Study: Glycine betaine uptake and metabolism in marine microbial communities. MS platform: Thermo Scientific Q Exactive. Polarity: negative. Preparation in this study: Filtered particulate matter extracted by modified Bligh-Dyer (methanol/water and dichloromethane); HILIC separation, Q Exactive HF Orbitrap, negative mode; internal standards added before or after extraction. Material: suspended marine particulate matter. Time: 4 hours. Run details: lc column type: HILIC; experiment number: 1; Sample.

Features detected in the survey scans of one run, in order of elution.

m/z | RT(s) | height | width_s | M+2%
352.0448 | 719 | 1.6e5 | 11 | -
99.0188 | 719 | 1.6e5 | 38 | -
110.0348 | 719 | 1.6e5 | 8 | -
138.0663 | 719 | 1.4e5 | 7 | -
346.8723 | 719 | 1.1e5 | 8 | -
171.1382 | 719 | 1.1e5 | 25 | -
346.0563 | 720 | 2.1e5 | 13 | -
162.9592 | 720 | 8.9e4 | 8 | -
60.9569 | 725 | 2.9e5 | 19 | -
227.9900 | 725 | 1.9e5 | 10 | -
74.0235 | 725 | 1.8e5 | 25 | -
63.9995 | 725 | 1.4e5 | 8 | -
175.0617 | 725 | 1.4e5 | 4 | -
319.0506 | 726 | 4.6e5 | 10 | -
339.0370 | 726 | 2.6e5 | 10 | -
101.0233 | 726 | 1.2e5 | 7 | -
361.0067 | 726 | 1.1e5 | 10 | -
114.0186 | 726 | 1.0e5 | 12 | -
339.0250 | 728 | 1.5e5 | 6 | -
116.9333 | 728 | 1.2e5 | 8 | -
237.1244 | 728 | 1.1e5 | 12 | -
72.0079 | 728 | 1.0e5 | 12 | -
102.0549 | 729 | 5.4e5 | 10 | -
168.0271 | 729 | 3.4e5 | 13 | -
61.9984 | 729 | 1.8e5 | 9 | -
249.9703 | 729 | 1.6e5 | 142 | -
202.0029 | 729 | 1.5e5 | 14 | -
284.0090 | 729 | 9.9e4 | 13 | -
128.0343 | 730 | 5.4e5 | 11 | -
186.0253 | 730 | 3.4e5 | 13 | -
105.0447 | 731 | 4.3e5 | 20 | -
136.0507 | 731 | 3.5e5 | 7 | -
177.0775 | 731 | 2.0e5 | 11 | -
161.0450 | 731 | 1.9e5 | 14 | -
144.0558 | 731 | 1.9e5 | 11 | -
202.0731 | 731 | 1.6e5 | 11 | -
138.0663 | 731 | 1.5e5 | 19 | -
190.0730 | 731 | 1.3e5 | 14 | -
194.9964 | 732 | 2.6e5 | 12 | -
85.0284 | 732 | 9.8e4 | 4 | -
61.0047 | 733 | 4.7e5 | 7 | -
61.0034 | 733 | 3.7e5 | 7 | -
66.0086 | 733 | 2.7e5 | 9 | -
226.0182 | 733 | 2.3e5 | 14 | -
112.9981 | 733 | 1.1e5 | 7 | -
88.0028 | 733 | 8.6e4 | 9 | -
63.9995 | 736 | 1.6e5 | 29 | -
208.0199 | 736 | 1.2e5 | 15 | -
120.0557 | 737 | 4.0e5 | 19 | -
111.0553 | 737 | 2.1e5 | 9 | -
198.9556 | 737 | 1.2e5 | 14 | -
150.0664 | 738 | 3.7e5 | 14 | -
125.0346 | 738 | 2.2e5 | 8 | -
110.0349 | 738 | 1.7e5 | 18 | -
162.0665 | 738 | 1.7e5 | 25 | -
74.0235 | 738 | 1.5e5 | 9 | -
149.0460 | 738 | 1.2e5 | 6 | -
68.0130 | 740 | 5.4e5 | 7 | -
85.0283 | 740 | 1.7e5 | 7 | -
198.0781 | 740 | 1.5e5 | 6 | -
137.0348 | 740 | 1.5e5 | 8 | -
193.0715 | 740 | 1.4e5 | 12 | -
107.0433 | 740 | 3.0e5 | 23 | -
214.0483 | 741 | 4.2e5 | 12 | -
130.0401 | 741 | 4.1e5 | 17 | -
189.0776 | 741 | 2.0e5 | 19 | -
114.0186 | 741 | 1.6e5 | 13 | -
135.9441 | 742 | 2.1e5 | 70 | -
132.0292 | 743 | 3.3e5 | 12 | -
256.9467 | 743 | 1.7e5 | 10 | -
160.0609 | 743 | 1.5e5 | 8 | -
131.0353 | 745 | 5.9e5 | 13 | -
171.0668 | 745 | 4.2e5 | 7 | -
60.9795 | 745 | 2.2e5 | 6 | -
80.9156 | 745 | 1.7e5 | 18 | -
60.9474 | 746 | 3.8e5 | 165 | -
122.9665 | 747 | 1.1e5 | 16 | -
61.0034 | 748 | 2.5e5 | 8 | -
227.9904 | 748 | 1.7e5 | 15 | -
73.0283 | 749 | 2.6e5 | 42 | -
61.0167 | 749 | 2.3e5 | 5 | -
112.9981 | 749 | 1.5e5 | 30 | -
61.0358 | 750 | 3.1e5 | 47 | -
116.9334 | 750 | 1.3e5 | 35 | -
147.0290 | 751 | 3.0e5 | 20 | -
198.9557 | 752 | 1.4e5 | 12 | -
77.0534 | 753 | 3.1e5 | 11 | -
60.9788 | 753 | 2.2e5 | 22 | -
256.9467 | 753 | 1.3e5 | 12 | -
265.9103 | 753 | 1.2e5 | 16 | -
120.0372 | 753 | 8.5e4 | 5 | -
75.9934 | 754 | 2.4e5 | 146 | -
145.0133 | 754 | 2.3e5 | 10 | -
203.9283 | 754 | 1.3e5 | 10 | -
98.0236 | 755 | 3.8e5 | 51 | -
101.0233 | 755 | 2.1e5 | 30 | -
74.0235 | 755 | 1.8e5 | 15 | -
141.0004 | 755 | 1.2e5 | 13 | -
96.9686 | 756 | 4.5e5 | 17 | -
76.9688 | 756 | 1.2e5 | 8 | -
